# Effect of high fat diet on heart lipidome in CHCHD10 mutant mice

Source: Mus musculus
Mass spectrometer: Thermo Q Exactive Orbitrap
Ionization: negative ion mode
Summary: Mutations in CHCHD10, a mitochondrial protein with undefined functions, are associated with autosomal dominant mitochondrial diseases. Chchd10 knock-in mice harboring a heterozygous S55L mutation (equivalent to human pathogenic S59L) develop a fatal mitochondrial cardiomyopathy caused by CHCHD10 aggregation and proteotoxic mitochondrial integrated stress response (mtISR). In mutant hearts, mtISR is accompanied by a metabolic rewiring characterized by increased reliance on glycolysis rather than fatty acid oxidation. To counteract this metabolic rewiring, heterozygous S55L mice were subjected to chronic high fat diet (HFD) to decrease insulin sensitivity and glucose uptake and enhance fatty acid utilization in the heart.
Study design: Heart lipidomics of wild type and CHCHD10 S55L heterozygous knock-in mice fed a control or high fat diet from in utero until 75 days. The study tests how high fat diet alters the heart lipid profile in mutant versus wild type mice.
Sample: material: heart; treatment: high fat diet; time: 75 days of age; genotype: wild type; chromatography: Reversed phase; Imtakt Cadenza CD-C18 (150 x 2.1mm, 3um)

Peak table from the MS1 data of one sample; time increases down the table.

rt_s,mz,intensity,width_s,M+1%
412,620.3591,1.4e5,10,27
412,580.3627,6.4e4,10,37
413,552.3680,3.1e5,8,28
413,494.2427,1.3e5,10,25
413,640.2471,1.2e5,10,29
413,589.2508,1.1e5,10,29
413,596.2830,7.5e4,8,38
413,624.2303,6.8e4,10,-
413,537.2357,6.3e4,8,-
413,562.2306,5.8e4,8,23
413,657.2388,4.7e4,10,-
414,521.2618,4.8e5,8,21
414,572.2591,3.8e5,8,29
414,873.5756,1.9e5,7,60
414,534.2614,1.9e5,10,23
414,556.2438,1.6e5,10,26
414,895.5576,1.6e5,7,54
414,579.2925,1.6e5,8,30
414,566.2420,1.4e5,8,27
414,520.2455,1.1e5,10,-
414,634.2297,1.0e5,7,27
414,588.2333,7.2e4,8,-
414,647.2802,5.1e4,10,33
414,656.2204,5.0e4,8,-
416,956.1215,4.7e4,7,29
419,283.2646,8.4e4,10,26
420,647.3515,5.0e4,12,49
422,574.3177,1.6e5,10,30
423,466.2944,4.2e5,9,24
423,547.2782,2.6e5,10,28
423,598.2751,2.0e5,10,28
423,560.2775,1.1e5,10,28
423,582.2597,1.1e5,9,18
423,615.2664,6.6e4,10,31
423,534.2824,5.4e4,9,22
423,925.6079,5.3e4,7,61
424,309.2805,9.0e4,9,23
424,666.2629,8.1e4,9,26
424,520.2594,7.1e4,10,-
424,438.3011,6.5e4,7,25
424,592.2586,6.4e4,10,25
424,546.2614,6.2e4,10,-
424,498.3809,5.2e4,10,34
424,660.2462,5.0e4,10,24
429,271.2285,1.6e5,9,17
430,636.3512,2.9e5,9,31
430,585.3534,1.5e5,9,33
430,704.3388,9.6e4,9,39
430,558.3349,7.2e4,9,-
430,508.3419,6.8e4,9,30
430,620.3358,6.6e4,9,-
430,653.3427,5.4e4,9,-
433,550.3182,3.1e5,9,34
433,523.2990,1.0e5,9,-
433,464.3172,5.6e4,7,28
433,487.3223,5.1e4,9,23
435,594.3793,1.4e5,9,30
435,437.2686,5.3e4,12,27
439,626.3495,7.2e4,9,32
444,642.3634,1.1e5,10,-
445,772.3246,2.6e5,16,28
445,576.3331,2.2e5,8,51
445,654.3447,1.5e5,15,-
445,788.2993,1.1e5,16,-
445,549.3138,1.0e5,8,-
445,608.3566,9.3e4,8,30
445,365.2306,5.6e4,8,-
445,382.2214,5.3e4,7,-
445,778.2787,4.8e4,5,-
445,450.2997,4.8e4,10,-
446,626.3206,3.5e5,15,46
446,688.3212,3.2e5,15,-
446,781.2731,1.4e5,15,63
446,709.4414,1.2e5,13,-
447,698.3202,4.9e5,13,38
447,293.1760,3.2e5,13,-
447,716.2923,2.2e5,14,-
447,692.0006,2.0e5,10,-
447,612.3887,1.6e5,12,28
447,1149.6855,1.6e5,10,79
447,513.3375,1.3e5,7,-
447,1243.6735,1.2e5,10,115
447,694.9959,1.1e5,7,-
447,755.2971,1.1e5,9,-
447,1166.6733,9.3e4,12,-
447,1193.6913,8.2e4,12,-
447,1312.6734,7.0e4,12,-
448,1227.7015,3.8e5,12,65
448,1143.6965,3.7e5,7,62
448,1003.6732,3.3e5,8,70
448,1081.6977,3.3e5,9,50
448,612.3518,2.5e5,9,30
448,1221.6841,2.3e5,8,50
448,1175.6874,1.8e5,9,-
448,682.3429,1.7e5,13,-
448,283.2641,1.6e5,8,-
448,1211.6839,1.6e5,10,80
448,548.2972,1.5e5,12,-
448,568.7206,1.5e5,9,-
448,568.0148,1.3e5,10,-
448,1190.6440,1.1e5,10,67
448,834.5323,8.4e4,7,-
448,236.1051,7.9e4,13,-
449,1176.7012,3.1e5,12,60
449,713.2844,2.7e5,12,61
449,718.2891,1.2e5,12,-
449,1245.6900,1.1e5,8,-
449,1289.6704,8.4e4,9,86
449,684.3341,8.1e4,12,-
451,766.3085,2.2e5,15,41
451,1266.9848,1.3e5,33,-
451,717.2951,1.1e5,8,-
451,1071.6615,9.3e4,8,-
451,294.1791,6.5e4,10,-
451,736.2787,6.3e4,13,-
452,720.3114,2.5e5,15,-
452,271.2280,2.0e5,10,-
452,1295.6896,1.2e5,12,64
452,1110.7217,1.2e5,12,-
452,722.3318,8.0e4,16,-
452,568.7081,6.5e4,6,-
452,1145.7036,6.4e4,8,-
452,656.3779,6.4e4,15,-
452,709.2902,6.2e4,10,-
453,653.3419,4.9e5,15,-
453,594.3782,3.9e5,9,30
453,756.3082,1.3e5,15,-
453,694.3080,1.3e5,16,36
453,628.3175,1.0e5,15,30
453,705.3110,9.0e4,19,-
453,738.2758,8.0e4,14,-
453,669.3148,6.6e4,16,-
453,678.2926,5.6e4,9,-
453,1206.6992,5.4e4,10,-
453,848.5500,5.0e4,6,-
453,737.3032,5.0e4,18,-
453,639.3597,4.8e4,13,-
453,367.2641,4.7e4,16,-
454,789.3151,1.2e5,16,-
454,689.3245,1.0e5,15,-
454,834.2958,9.8e4,15,37
454,643.3119,7.5e4,9,-
454,647.3493,6.0e4,8,33
454,670.3299,5.4e4,11,-
455,721.3289,1.8e5,16,-
455,506.3250,9.7e4,8,-
455,840.3129,8.8e4,9,-
456,603.1143,2.6e5,8,32
456,513.0641,2.2e5,8,28
456,671.1018,1.1e5,7,35
456,387.0351,6.7e4,8,-
456,329.0471,5.4e4,8,-
458,450.2996,2.5e5,11,22
458,593.0854,1.4e5,8,40
462,323.2594,7.6e4,9,-
462,564.3322,6.6e4,13,-
464,602.3489,1.6e5,11,27
464,762.2141,6.3e4,7,-
464,814.2308,4.9e4,11,-
465,633.2770,2.5e5,16,-
465,1104.5698,8.8e4,12,-
465,650.2234,7.7e4,11,-
465,1088.6499,7.0e4,12,-
465,674.2428,5.9e4,7,-
466,999.5831,3.1e5,8,69
466,1081.5860,2.6e5,11,60
466,231.9317,2.3e5,16,-
466,1045.5794,2.2e5,8,-
466,581.2615,2.1e5,12,16
466,628.2402,1.6e5,11,39
466,1059.6017,1.3e5,9,-
466,543.3050,1.2e5,9,-
466,984.1514,1.1e5,8,-
466,480.5785,1.1e5,7,-
466,693.2202,1.1e5,12,-
466,1484.9889,1.0e5,6,-
466,1084.5568,8.9e4,7,-
466,1496.8600,7.9e4,6,-
466,1136.5694,7.8e4,12,-
466,1562.9004,7.6e4,6,-
466,695.2463,7.3e4,12,-
466,1062.5682,7.2e4,8,-
466,1135.5560,6.4e4,12,-
467,1051.5964,5.4e5,8,57
467,1464.9253,5.3e5,7,-
467,600.2693,4.6e5,15,-
467,621.2377,3.8e5,8,47
467,1442.9431,3.8e5,7,68
467,1486.9071,3.2e5,8,77
467,1068.5859,3.0e5,11,67
467,283.2636,2.9e5,9,22
467,580.2349,2.7e5,9,31
467,625.2313,2.5e5,8,48
467,1014.5385,2.4e5,7,50
467,1046.5991,1.7e5,7,46
467,1480.8931,1.6e5,8,75
467,1119.5861,1.6e5,9,69
467,1071.6615,1.4e5,12,61
467,1113.5661,1.4e5,8,51
467,570.2794,1.2e5,11,-
